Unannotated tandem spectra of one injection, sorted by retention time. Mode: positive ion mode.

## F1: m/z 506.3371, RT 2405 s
97.978:0.35 109.101:0.72 123.116:0.52 173.950:0.65 184.065:0.32 250.251:0.74 281.303:0.32 330.721:0.32 390.173:0.31 424.986:0.40 457.555:0.36 464.719:0.32 488.458:0.59 488.948:1.00

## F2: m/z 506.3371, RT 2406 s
169.020:0.04 394.398:0.06 419.421:0.05 432.510:0.04 446.442:0.11 447.659:0.08 448.512:0.05 459.762:0.10 462.378:0.05 470.519:0.16 471.432:0.09 487.541:0.08 488.500:1.00 489.403:0.33

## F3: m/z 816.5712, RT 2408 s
184.009:0.07 631.726:0.30 662.500:0.08 702.595:0.15 780.703:0.11 782.793:0.34 798.674:1.00 799.727:0.04

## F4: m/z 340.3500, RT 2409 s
255.289:0.05 269.308:0.05 303.378:0.09 304.378:0.58 305.366:0.47 322.397:1.00 323.375:0.81

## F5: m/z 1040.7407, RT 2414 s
227.160:0.48 255.219:1.00 1023.882:0.12

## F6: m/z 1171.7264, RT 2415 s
529.634:0.42 607.297:0.34 823.896:0.36 851.704:1.00 917.654:0.53 929.656:0.76 934.409:0.37 963.667:0.53 1041.921:0.36 1051.597:0.46 1071.104:0.50 1111.606:0.40 1133.712:0.74 1153.405:0.36

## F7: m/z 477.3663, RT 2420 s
123.160:0.05 151.173:0.06 165.049:0.05 417.473:0.08 419.428:0.11 421.378:0.26 431.528:0.06 441.534:0.10 445.441:0.07 458.747:0.10 459.498:1.00 460.483:0.20

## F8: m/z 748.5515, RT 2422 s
184.070:0.07 227.200:1.00 227.808:0.09 730.667:0.11 731.674:0.56

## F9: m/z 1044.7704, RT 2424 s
227.200:1.00 255.231:1.00

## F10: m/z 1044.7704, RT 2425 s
227.133:0.59 255.177:1.00 256.071:0.04 299.302:0.05 359.351:0.06 387.414:0.07 1027.904:0.17

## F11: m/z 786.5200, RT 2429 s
184.008:1.00 227.212:0.32 228.210:0.08 309.336:0.12 504.602:0.09 601.617:0.74 645.692:0.06 726.887:0.07 727.645:0.11 728.692:0.06 767.777:0.08 768.803:0.52 769.624:0.22 777.749:0.12

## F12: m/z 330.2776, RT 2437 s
231.215:0.10 253.228:0.11 256.291:0.22 270.320:0.28 271.271:0.13 272.224:0.18 273.161:0.27 274.323:0.19 284.342:0.19 287.041:0.10 295.308:0.23 298.312:0.10 312.308:1.00 313.264:0.72

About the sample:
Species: Homo sapiens
Mass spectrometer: LTQ Orbitrap Velos
Study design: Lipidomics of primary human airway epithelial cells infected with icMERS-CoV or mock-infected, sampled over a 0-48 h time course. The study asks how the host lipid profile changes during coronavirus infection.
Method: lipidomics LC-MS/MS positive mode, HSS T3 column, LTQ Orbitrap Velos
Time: 24 h
Material: primary human airway epithelial cells
Treatment: icMERS-CoV infection
Project: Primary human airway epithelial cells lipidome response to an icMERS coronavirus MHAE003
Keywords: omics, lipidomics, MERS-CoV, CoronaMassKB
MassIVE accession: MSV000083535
